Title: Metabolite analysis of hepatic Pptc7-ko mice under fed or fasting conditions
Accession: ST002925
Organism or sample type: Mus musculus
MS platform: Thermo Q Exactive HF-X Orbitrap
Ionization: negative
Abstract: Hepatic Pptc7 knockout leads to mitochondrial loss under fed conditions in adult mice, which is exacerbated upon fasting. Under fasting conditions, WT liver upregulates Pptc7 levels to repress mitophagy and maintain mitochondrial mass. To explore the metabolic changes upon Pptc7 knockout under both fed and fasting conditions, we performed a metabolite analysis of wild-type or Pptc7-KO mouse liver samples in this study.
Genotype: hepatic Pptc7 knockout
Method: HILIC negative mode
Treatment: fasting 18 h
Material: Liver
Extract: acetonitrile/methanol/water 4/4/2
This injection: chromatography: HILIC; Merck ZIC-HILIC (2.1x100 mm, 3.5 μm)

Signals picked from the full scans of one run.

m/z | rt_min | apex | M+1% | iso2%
84.950 | 0.03 | 2.6e6 | - | -
134.046 | 0.03 | 1.8e6 | - | -
93.008 | 0.03 | 1.2e6 | - | -
114.935 | 0.04 | 2.0e6 | - | -
128.034 | 0.04 | 9.7e5 | - | -
85.003 | 0.05 | 1.9e6 | - | -
98.948 | 0.08 | 5.9e5 | - | -
116.025 | 0.13 | 1.3e6 | - | -
315.927 | 0.15 | 1.2e6 | - | -
231.943 | 0.15 | 6.5e5 | - | -
143.020 | 0.16 | 5.6e5 | - | -
93.008 | 0.17 | 1.3e6 | - | -
91.029 | 0.17 | 8.7e5 | - | -
124.001 | 0.23 | 2.9e6 | - | -
156.004 | 0.23 | 1.1e6 | - | -
116.972 | 0.23 | 7.7e5 | - | -
157.005 | 0.23 | 6.1e5 | - | -
85.003 | 0.24 | 2.0e6 | - | -
119.946 | 0.24 | 1.1e6 | - | -
93.008 | 0.25 | 1.3e6 | - | -
374.895 | 0.27 | 4.7e6 | 21 | -
235.953 | 0.27 | 3.0e6 | - | -
254.961 | 0.27 | 2.8e6 | - | -
156.998 | 0.27 | 1.7e6 | - | -
336.910 | 0.27 | 1.4e6 | - | -
148.969 | 0.27 | 7.9e5 | - | -
316.924 | 0.27 | 7.8e5 | - | -
276.943 | 0.27 | 5.6e5 | - | -
142.020 | 0.29 | 2.5e6 | - | -
223.020 | 0.32 | 2.8e6 | - | -
146.849 | 0.35 | 7.4e5 | - | -
140.907 | 0.35 | 7.1e5 | - | -
232.693 | 0.35 | 5.7e5 | - | -
370.203 | 0.36 | 1.1e6 | 20 | -
337.236 | 0.36 | 1.0e6 | 24 | -
486.192 | 0.36 | 7.6e5 | - | -
504.276 | 0.36 | 7.2e5 | - | -
147.079 | 0.36 | 6.1e5 | - | -
141.123 | 0.36 | 6.0e5 | - | -
367.192 | 0.36 | 5.6e5 | - | -
93.008 | 0.38 | 1.4e6 | - | -
244.908 | 0.38 | 1.1e6 | - | -
91.029 | 0.38 | 8.8e5 | - | -
156.001 | 0.39 | 2.3e6 | - | -
134.046 | 0.39 | 1.6e6 | 9 | -
136.990 | 0.39 | 1.1e6 | - | -
128.034 | 0.39 | 1.0e6 | - | -
365.267 | 0.39 | 7.4e5 | - | -
246.905 | 0.39 | 7.4e5 | - | -
481.035 | 0.39 | 6.4e5 | - | -
94.980 | 0.40 | 3.1e6 | - | -
328.072 | 0.41 | 3.7e6 | - | -
159.965 | 0.41 | 6.6e5 | - | -
493.263 | 0.42 | 1.6e6 | - | -
344.049 | 0.42 | 1.4e6 | - | -
221.085 | 0.42 | 1.4e6 | - | -
381.247 | 0.42 | 9.7e5 | - | -
464.269 | 0.42 | 2.7e6 | - | -
307.195 | 0.42 | 2.0e6 | - | -
314.030 | 0.42 | 1.9e6 | - | -
312.077 | 0.42 | 1.8e6 | - | -
73.028 | 0.42 | 1.0e6 | - | -
91.029 | 0.42 | 8.3e5 | - | -
238.072 | 0.42 | 6.3e5 | - | -
367.231 | 0.43 | 4.7e6 | 20 | -
320.009 | 0.43 | 3.5e6 | - | -
84.950 | 0.43 | 3.1e6 | - | -
96.959 | 0.43 | 2.4e6 | - | -
137.986 | 0.43 | 8.7e5 | - | -
316.026 | 0.43 | 8.3e5 | - | -
243.899 | 0.43 | 7.3e5 | - | -
244.897 | 0.44 | 2.9e6 | - | -
435.205 | 0.44 | 1.1e6 | - | -
312.094 | 0.45 | 4.9e6 | - | -
424.178 | 0.45 | 4.1e6 | - | -
437.258 | 0.45 | 2.9e6 | - | -
335.059 | 0.45 | 2.6e6 | - | -
479.284 | 0.45 | 1.6e6 | - | -
484.311 | 0.46 | 2.3e6 | - | -
459.327 | 0.46 | 2.0e6 | - | -
483.315 | 0.46 | 1.6e6 | - | -
437.177 | 0.46 | 1.4e6 | - | -
197.026 | 0.46 | 1.2e6 | - | -
239.073 | 0.46 | 1.1e6 | - | -
340.740 | 0.47 | 3.4e6 | - | -
456.279 | 0.47 | 3.3e6 | - | -
430.264 | 0.47 | 3.3e6 | - | -
325.571 | 0.47 | 3.2e6 | - | -
250.145 | 0.47 | 2.6e6 | - | -
162.982 | 0.47 | 2.5e6 | - | -
616.463 | 0.47 | 2.5e6 | - | -
304.031 | 0.47 | 2.5e6 | - | -
135.970 | 0.47 | 2.5e6 | - | -
446.259 | 0.47 | 2.3e6 | - | -
209.085 | 0.47 | 1.7e6 | - | -
504.276 | 0.47 | 1.6e6 | - | -
509.331 | 0.47 | 1.5e6 | - | -
132.867 | 0.47 | 1.1e6 | - | -
313.079 | 0.48 | 5.2e6 | - | -
165.040 | 0.48 | 4.5e6 | - | -
